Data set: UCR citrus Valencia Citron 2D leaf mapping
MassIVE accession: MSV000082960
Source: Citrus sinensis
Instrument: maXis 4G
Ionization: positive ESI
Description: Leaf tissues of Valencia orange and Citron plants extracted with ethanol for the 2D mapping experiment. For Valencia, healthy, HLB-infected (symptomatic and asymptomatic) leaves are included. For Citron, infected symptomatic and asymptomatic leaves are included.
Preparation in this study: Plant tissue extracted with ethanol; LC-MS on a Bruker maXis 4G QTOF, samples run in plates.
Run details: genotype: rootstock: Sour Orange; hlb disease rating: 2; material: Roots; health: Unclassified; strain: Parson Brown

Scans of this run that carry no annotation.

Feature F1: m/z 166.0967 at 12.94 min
mz 108.0758 intens 8
mz 120.9758 intens 11
mz 123.0632 intens 15
mz 124.0857 intens 67
mz 125.0814 intens 36
mz 148.0788 intens 32
mz 149.1046 intens 5
mz 166.0987 intens 100

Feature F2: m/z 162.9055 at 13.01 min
mz 83.0239 intens 65
mz 105.0340 intens 50
mz 116.9666 intens 40
mz 117.9757 intens 45
mz 119.0593 intens 27
mz 119.9720 intens 58
mz 122.0799 intens 100
mz 124.0842 intens 27
mz 136.0494 intens 58
mz 136.9798 intens 47
mz 143.9581 intens 55

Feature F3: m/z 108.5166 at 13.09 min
mz 97.0091 intens 36
mz 99.5136 intens 32
mz 108.5191 intens 100

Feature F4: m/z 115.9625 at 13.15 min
mz 74.9369 intens 22
mz 115.9624 intens 100

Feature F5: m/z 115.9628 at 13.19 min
mz 87.0510 intens 13
mz 100.0075 intens 15
mz 114.0009 intens 21
mz 115.9630 intens 100

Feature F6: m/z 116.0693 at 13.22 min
mz 74.9335 intens 6
mz 74.9699 intens 5
mz 92.9468 intens 16
mz 116.0678 intens 100

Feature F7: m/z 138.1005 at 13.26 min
mz 80.9447 intens 13
mz 98.0688 intens 7
mz 109.0731 intens 5
mz 116.9745 intens 7
mz 138.0982 intens 100

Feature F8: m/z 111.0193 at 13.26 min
mz 88.0034 intens 43
mz 89.0028 intens 8
mz 90.0009 intens 7
mz 97.0080 intens 100
mz 98.0073 intens 41
mz 99.0245 intens 6
mz 101.0151 intens 7
mz 106.0133 intens 87
mz 108.8461 intens 4
mz 109.0190 intens 24
mz 111.0193 intens 18

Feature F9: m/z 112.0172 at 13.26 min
mz 78.9993 intens 13
mz 84.9951 intens 7
mz 88.0042 intens 24
mz 89.0023 intens 18
mz 97.0073 intens 98
mz 98.0061 intens 18
mz 100.0128 intens 15
mz 101.0119 intens 16
mz 103.8518 intens 7
mz 106.0145 intens 100
mz 107.0095 intens 22
mz 109.0192 intens 29
mz 110.0147 intens 15
mz 112.0190 intens 10

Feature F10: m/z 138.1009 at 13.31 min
mz 79.0201 intens 6
mz 118.9599 intens 7
mz 123.0858 intens 5
mz 138.1025 intens 100

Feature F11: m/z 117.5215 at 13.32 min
mz 74.9354 intens 67
mz 94.9424 intens 52
mz 98.0069 intens 100

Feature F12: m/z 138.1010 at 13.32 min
mz 80.9436 intens 4
mz 96.0794 intens 6
mz 116.9705 intens 13
mz 117.0045 intens 10
mz 138.1019 intens 100

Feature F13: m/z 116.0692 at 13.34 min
mz 94.9413 intens 5
mz 102.9412 intens 3
mz 110.9598 intens 5
mz 116.0708 intens 100

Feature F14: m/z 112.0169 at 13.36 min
mz 78.9977 intens 13
mz 88.0034 intens 35
mz 89.0022 intens 8
mz 95.0600 intens 6
mz 97.0083 intens 100
mz 98.0059 intens 36
mz 100.0118 intens 22
mz 102.9561 intens 6
mz 106.0135 intens 66
mz 107.0092 intens 17
mz 107.0638 intens 4
mz 108.0230 intens 5
mz 109.0189 intens 22
mz 112.0199 intens 8

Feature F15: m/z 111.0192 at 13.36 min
mz 78.9990 intens 9
mz 88.0037 intens 75
mz 88.8893 intens 12
mz 89.0022 intens 18
mz 97.0086 intens 100
mz 98.0072 intens 38
mz 100.0117 intens 13
mz 100.8699 intens 5
mz 101.0097 intens 8
mz 106.0149 intens 65
mz 107.0115 intens 15
mz 107.0838 intens 4
mz 109.0168 intens 10

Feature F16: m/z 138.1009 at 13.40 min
mz 96.0690 intens 7
mz 116.9713 intens 8
mz 138.1021 intens 100

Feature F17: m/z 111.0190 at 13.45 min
mz 78.9981 intens 32
mz 87.9828 intens 8
mz 88.0015 intens 25
mz 88.0421 intens 5
mz 89.0031 intens 11
mz 96.9178 intens 7
mz 97.0092 intens 75
mz 98.0065 intens 42
mz 106.0129 intens 100
mz 107.0089 intens 5
mz 109.0173 intens 9
mz 111.0199 intens 22

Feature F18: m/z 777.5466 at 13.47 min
mz 264.2407 intens 1
mz 295.1155 intens 1
mz 313.2691 intens 2
mz 337.2647 intens 1
mz 338.2862 intens 1
mz 339.2830 intens 2
mz 497.3060 intens 2
mz 498.3047 intens 1
mz 521.3173 intens 4
mz 522.3150 intens 2
mz 576.5095 intens 1
mz 601.5191 intens 1
mz 611.4673 intens 1
mz 777.5497 intens 100

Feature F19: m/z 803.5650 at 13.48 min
mz 183.0661 intens 1
mz 337.2653 intens 2
mz 338.2744 intens 1
mz 339.2863 intens 3
mz 340.2863 intens 2
mz 521.3098 intens 4
mz 522.3152 intens 1
mz 523.3212 intens 7
mz 524.3304 intens 2
mz 602.5338 intens 1
mz 620.5261 intens 1
mz 632.4987 intens 1
mz 637.4667 intens 1
mz 803.5635 intens 100

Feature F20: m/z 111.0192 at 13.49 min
mz 78.9976 intens 5
mz 88.0027 intens 46
mz 90.9359 intens 5
mz 97.0096 intens 100
mz 98.0078 intens 27
mz 101.0071 intens 11
mz 106.0120 intens 34
mz 107.0123 intens 46
mz 109.0156 intens 40
mz 111.0204 intens 12

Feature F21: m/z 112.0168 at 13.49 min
mz 79.0004 intens 7
mz 79.9986 intens 18
mz 87.9549 intens 10
mz 88.0043 intens 73
mz 92.9960 intens 7
mz 97.0089 intens 100
mz 98.0069 intens 36
mz 100.0096 intens 16
mz 100.9848 intens 7
mz 101.0097 intens 10
mz 106.0136 intens 85
mz 107.0133 intens 20
mz 109.0182 intens 29
mz 110.0153 intens 9

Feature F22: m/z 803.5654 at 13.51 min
mz 150.1315 intens 2
mz 243.0902 intens 2
mz 265.1799 intens 1
mz 337.2762 intens 2
mz 339.2936 intens 3
mz 340.2848 intens 2
mz 521.3102 intens 6
mz 522.3125 intens 3
mz 523.3214 intens 6
mz 524.3083 intens 1
mz 602.5217 intens 1
mz 620.5346 intens 1
mz 637.4786 intens 1
mz 803.5639 intens 100

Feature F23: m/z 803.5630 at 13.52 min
mz 151.0701 intens 1
mz 270.0496 intens 1
mz 337.2583 intens 2
mz 339.2873 intens 4
mz 340.2940 intens 2
mz 501.3567 intens 1
mz 521.3036 intens 8
mz 523.3234 intens 6
mz 602.5209 intens 2
mz 602.5688 intens 1
mz 637.4756 intens 4
mz 638.4872 intens 2
mz 793.2015 intens 1
mz 803.5620 intens 100

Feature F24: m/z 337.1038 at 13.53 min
mz 97.0987 intens 9
mz 111.1169 intens 8
mz 118.0633 intens 9
mz 131.0642 intens 4
mz 138.0560 intens 13
mz 151.1439 intens 7
mz 152.9968 intens 10
mz 163.9011 intens 6
mz 191.9062 intens 10
mz 212.0202 intens 6
mz 225.0774 intens 5
mz 241.1825 intens 8
mz 283.0941 intens 5
mz 337.1020 intens 100

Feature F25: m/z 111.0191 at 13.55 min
mz 88.0021 intens 46
mz 89.0003 intens 6
mz 92.0490 intens 4
mz 96.9722 intens 5
mz 97.0084 intens 100
mz 97.0628 intens 4
mz 98.0068 intens 14
mz 99.0042 intens 7
mz 100.0000 intens 7
mz 106.0128 intens 78
mz 107.0110 intens 5
mz 108.9279 intens 5
mz 109.0174 intens 4
mz 111.0201 intens 14

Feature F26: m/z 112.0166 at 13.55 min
mz 88.0043 intens 42
mz 89.0001 intens 7
mz 97.0080 intens 100
mz 98.0051 intens 18
mz 100.0134 intens 14
mz 101.0102 intens 6
mz 104.9494 intens 5
mz 106.0129 intens 88
mz 106.9835 intens 7
mz 107.0128 intens 14
mz 109.0171 intens 29
mz 110.0134 intens 22
mz 112.0162 intens 12

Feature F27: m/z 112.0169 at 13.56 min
mz 88.0027 intens 48
mz 89.0030 intens 11
mz 93.0018 intens 7
mz 97.0086 intens 100
mz 98.0065 intens 24
mz 98.9949 intens 5
mz 100.0113 intens 17
mz 100.0829 intens 5
mz 101.0116 intens 9
mz 102.8892 intens 7
mz 106.0130 intens 79
mz 107.0103 intens 21
mz 109.0178 intens 7
mz 110.0490 intens 7

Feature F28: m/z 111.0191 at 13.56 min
mz 78.9962 intens 13
mz 88.0034 intens 72
mz 94.0965 intens 16
mz 94.1307 intens 4
mz 97.0102 intens 70
mz 103.0780 intens 13
mz 106.0146 intens 100
mz 107.0099 intens 24
mz 109.0103 intens 8
mz 111.0188 intens 19

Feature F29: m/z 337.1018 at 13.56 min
mz 81.0710 intens 8
mz 85.0237 intens 8
mz 117.0730 intens 9
mz 120.9649 intens 8
mz 140.9887 intens 9
mz 147.1094 intens 12
mz 150.0877 intens 9
mz 163.1164 intens 9
mz 167.9303 intens 9
mz 252.8767 intens 10
mz 255.1434 intens 9
mz 257.0581 intens 8
mz 335.2544 intens 15
mz 337.1060 intens 100

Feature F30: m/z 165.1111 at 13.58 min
mz 83.0565 intens 6
mz 93.0702 intens 5
mz 124.0382 intens 7
mz 124.0817 intens 30
mz 129.9650 intens 9
mz 147.0885 intens 7
mz 148.0856 intens 9
mz 149.0988 intens 7
mz 165.1131 intens 100

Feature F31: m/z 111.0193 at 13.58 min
mz 78.9985 intens 11
mz 88.0035 intens 50
mz 89.0053 intens 13
mz 97.0086 intens 100
mz 100.0145 intens 18
mz 106.0149 intens 33
mz 107.0172 intens 6
mz 109.0194 intens 13
mz 109.0748 intens 7
mz 111.0169 intens 21

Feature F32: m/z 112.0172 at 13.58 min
mz 84.0433 intens 5
mz 88.0022 intens 51
mz 97.0088 intens 100
mz 97.0951 intens 5
mz 98.0081 intens 19
mz 99.0281 intens 5
mz 100.0094 intens 5
mz 101.0125 intens 5
mz 106.0127 intens 62
mz 107.0064 intens 12
mz 108.0120 intens 11
mz 109.0181 intens 24
mz 110.0143 intens 11
mz 112.0148 intens 5

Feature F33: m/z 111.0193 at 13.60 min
mz 79.9950 intens 4
mz 88.0035 intens 40
mz 88.9988 intens 7
mz 92.0513 intens 6
mz 97.0087 intens 100
mz 98.0082 intens 21
mz 98.9618 intens 5
mz 100.0140 intens 7
mz 102.8795 intens 8
mz 106.0130 intens 61
mz 107.0109 intens 14
mz 109.0155 intens 21
mz 109.1192 intens 7
mz 111.0188 intens 12

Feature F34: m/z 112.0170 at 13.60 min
mz 78.9976 intens 6
mz 88.0017 intens 35
mz 90.0003 intens 8
mz 96.0441 intens 8
mz 97.0087 intens 100
mz 98.0074 intens 32
mz 99.0102 intens 7
mz 99.9575 intens 4
mz 100.0125 intens 23
mz 106.0149 intens 45
mz 109.0165 intens 18
mz 110.0158 intens 16
mz 110.0708 intens 7
mz 112.0191 intens 6

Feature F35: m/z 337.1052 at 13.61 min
mz 115.9606 intens 10
mz 190.8940 intens 6
mz 199.0259 intens 6
mz 199.1245 intens 7
mz 211.0712 intens 7
mz 218.9198 intens 9
mz 254.1020 intens 8
mz 268.9783 intens 6
mz 275.1008 intens 9
mz 288.8767 intens 8
mz 291.1947 intens 9
mz 320.1477 intens 5
mz 335.2499 intens 5
mz 337.1044 intens 100

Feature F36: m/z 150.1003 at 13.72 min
mz 80.9462 intens 24
mz 82.9432 intens 17
mz 109.0752 intens 5
mz 110.0632 intens 8
mz 110.0846 intens 8
mz 134.0697 intens 11
mz 136.1025 intens 7
mz 150.1003 intens 100

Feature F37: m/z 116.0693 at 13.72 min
mz 74.9357 intens 12
mz 85.0396 intens 7
mz 92.9471 intens 12
mz 102.9456 intens 6
mz 110.9564 intens 7
mz 116.0689 intens 100

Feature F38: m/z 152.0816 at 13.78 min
mz 78.9948 intens 7
mz 90.9754 intens 11
mz 116.9646 intens 15
mz 134.0718 intens 9
mz 136.0964 intens 13
mz 152.0786 intens 100

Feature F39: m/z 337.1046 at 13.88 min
mz 138.0484 intens 7
mz 141.0652 intens 9
mz 146.9380 intens 6
mz 179.0618 intens 7
mz 182.8935 intens 6
mz 208.9660 intens 11
mz 219.0202 intens 5
mz 223.2033 intens 4
mz 234.1208 intens 10
mz 250.8914 intens 6
mz 268.9947 intens 5
mz 272.8598 intens 6
mz 335.2132 intens 7
mz 337.1021 intens 100

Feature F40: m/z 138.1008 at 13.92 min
mz 97.0765 intens 14
mz 116.9707 intens 7
mz 121.9542 intens 9
mz 138.1010 intens 100

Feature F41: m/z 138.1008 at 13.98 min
mz 80.9480 intens 12
mz 110.0723 intens 7
mz 115.9627 intens 6
mz 138.1002 intens 100

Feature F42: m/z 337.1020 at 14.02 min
mz 128.1060 intens 9
mz 150.9963 intens 7
mz 160.9105 intens 8
mz 161.0997 intens 10
mz 162.9010 intens 14
mz 189.0145 intens 11
mz 190.8964 intens 6
mz 229.9541 intens 8
mz 233.9124 intens 10
mz 244.0200 intens 8
mz 274.1104 intens 6
mz 294.9918 intens 7
mz 335.1719 intens 7
mz 337.1054 intens 100

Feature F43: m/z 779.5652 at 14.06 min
mz 339.2824 intens 3
mz 497.2660 intens 3
mz 497.3086 intens 6
mz 498.3050 intens 4
mz 523.2814 intens 3
mz 523.3253 intens 8
mz 613.4824 intens 11
mz 614.4814 intens 4
mz 615.4897 intens 3
mz 639.4280 intens 3
mz 639.4971 intens 9
mz 640.5010 intens 7
mz 641.4885 intens 3
mz 779.5648 intens 100

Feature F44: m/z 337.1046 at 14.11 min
mz 82.9434 intens 5
mz 158.9632 intens 8
mz 203.0035 intens 4
mz 208.9081 intens 7
mz 225.0167 intens 7
mz 225.0445 intens 10
mz 242.0864 intens 7
mz 253.0037 intens 7
mz 254.2478 intens 6
mz 296.3280 intens 8
mz 299.1098 intens 8
mz 303.1676 intens 5
mz 335.2082 intens 5
mz 337.1031 intens 100

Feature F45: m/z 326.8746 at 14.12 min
mz 90.9774 intens 69
mz 157.0146 intens 14
mz 158.9629 intens 100
mz 190.8729 intens 18
mz 192.0747 intens 14
mz 220.8839 intens 18
mz 222.8764 intens 12
mz 228.8823 intens 18
mz 236.8970 intens 15
mz 239.8782 intens 13
mz 261.8970 intens 54
mz 279.8483 intens 14
mz 284.9128 intens 12
mz 325.2180 intens 13

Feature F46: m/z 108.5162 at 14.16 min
mz 107.9652 intens 15
mz 108.0801 intens 100

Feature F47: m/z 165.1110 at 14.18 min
mz 80.9492 intens 13
mz 83.0596 intens 10
mz 105.0720 intens 10
mz 123.0872 intens 8
mz 124.0872 intens 12
mz 125.0800 intens 21
mz 132.0724 intens 6
mz 137.1073 intens 9
mz 137.9665 intens 5
mz 145.9555 intens 7
mz 146.0984 intens 6
mz 148.0821 intens 15
mz 165.1128 intens 100

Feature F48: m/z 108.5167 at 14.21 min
mz 107.9642 intens 14
mz 108.0788 intens 100
mz 108.6256 intens 18

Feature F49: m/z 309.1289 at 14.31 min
mz 80.9435 intens 13
mz 140.9019 intens 9
mz 158.9610 intens 9
mz 172.0477 intens 6
mz 174.0078 intens 7
mz 185.8872 intens 10
mz 216.8922 intens 11
mz 270.1614 intens 10
mz 307.0974 intens 8
mz 307.1682 intens 5
mz 309.1321 intens 100

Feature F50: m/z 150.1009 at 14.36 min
mz 80.9484 intens 9
mz 82.9417 intens 10
mz 98.9569 intens 4
mz 108.0501 intens 4
mz 121.0607 intens 5
mz 123.0732 intens 6
mz 123.0923 intens 5
mz 124.0854 intens 8
mz 134.0759 intens 3
mz 150.1013 intens 100

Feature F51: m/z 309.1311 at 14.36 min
mz 80.9460 intens 9
mz 90.9766 intens 30
mz 121.0969 intens 14
mz 125.0946 intens 9
mz 139.1358 intens 11
mz 165.1610 intens 9
mz 172.9780 intens 9
mz 175.0300 intens 10
mz 184.0936 intens 9
mz 189.1272 intens 9
mz 240.1255 intens 8
mz 270.0082 intens 10
mz 270.1083 intens 11
mz 309.1274 intens 100

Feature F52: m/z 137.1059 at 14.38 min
mz 77.9414 intens 7
mz 80.9506 intens 11
mz 94.0386 intens 7
mz 98.0569 intens 7
mz 110.0937 intens 9
mz 117.9597 intens 8
mz 119.0381 intens 7
mz 120.0461 intens 5
mz 121.0797 intens 9
mz 137.1075 intens 100

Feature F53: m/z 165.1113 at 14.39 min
mz 106.9013 intens 6
mz 110.0703 intens 7
mz 123.0520 intens 9
mz 123.0902 intens 8
mz 124.0877 intens 23
mz 125.0838 intens 6
mz 138.0591 intens 9
mz 139.0984 intens 8
mz 148.0852 intens 31
mz 149.1023 intens 9
mz 165.1114 intens 100

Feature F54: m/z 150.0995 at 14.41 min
mz 80.9467 intens 14
mz 82.9436 intens 5
mz 110.0799 intens 10
mz 118.0510 intens 5
mz 124.0738 intens 7
mz 133.0750 intens 10
mz 134.0747 intens 7
mz 150.0981 intens 100

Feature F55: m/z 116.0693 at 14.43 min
mz 115.0853 intens 51
mz 115.8856 intens 4
mz 115.9625 intens 30
mz 116.0694 intens 100
mz 116.1071 intens 7

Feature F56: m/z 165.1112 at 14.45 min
mz 83.0569 intens 4
mz 96.9177 intens 4
mz 107.0600 intens 13
mz 119.9728 intens 10
mz 124.0569 intens 4
mz 124.0857 intens 17
mz 125.0789 intens 13
mz 140.0683 intens 5
mz 147.0787 intens 6
mz 147.0938 intens 4
mz 148.0670 intens 4
mz 148.0847 intens 21
mz 154.9656 intens 5
mz 165.1116 intens 100

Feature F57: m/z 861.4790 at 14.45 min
mz 210.9664 intens 5
mz 270.9849 intens 3
mz 282.0268 intens 2
mz 284.2124 intens 2
mz 286.9855 intens 3
mz 301.2026 intens 3
mz 323.1954 intens 3
mz 329.0269 intens 11
mz 583.2503 intens 15
mz 584.2487 intens 3
mz 605.2362 intens 16
mz 606.2349 intens 7
mz 639.4948 intens 6
mz 861.4776 intens 100

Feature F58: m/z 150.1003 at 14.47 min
mz 80.9464 intens 45
mz 83.0592 intens 6
mz 90.9769 intens 9
mz 92.0462 intens 6
mz 110.0705 intens 6
mz 111.0683 intens 6
mz 119.0574 intens 6
mz 122.0711 intens 6
mz 133.0742 intens 14
mz 136.0981 intens 7
mz 150.0999 intens 100

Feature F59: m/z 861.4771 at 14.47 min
mz 190.9007 intens 2
mz 270.9844 intens 5
mz 301.2128 intens 3
mz 323.1966 intens 2
mz 329.0249 intens 4
mz 563.2924 intens 3
mz 583.2561 intens 9
mz 584.2541 intens 4
mz 605.2369 intens 15
mz 606.2386 intens 6
mz 607.2359 intens 3
mz 639.4886 intens 4
mz 640.5058 intens 3
mz 861.4767 intens 100

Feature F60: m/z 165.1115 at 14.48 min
mz 83.0611 intens 8
mz 108.0781 intens 9
mz 123.0922 intens 9
mz 124.0553 intens 3
mz 124.0844 intens 32
mz 125.0653 intens 4
mz 125.0811 intens 12
mz 131.8976 intens 7
mz 148.0868 intens 7
mz 165.1122 intens 100
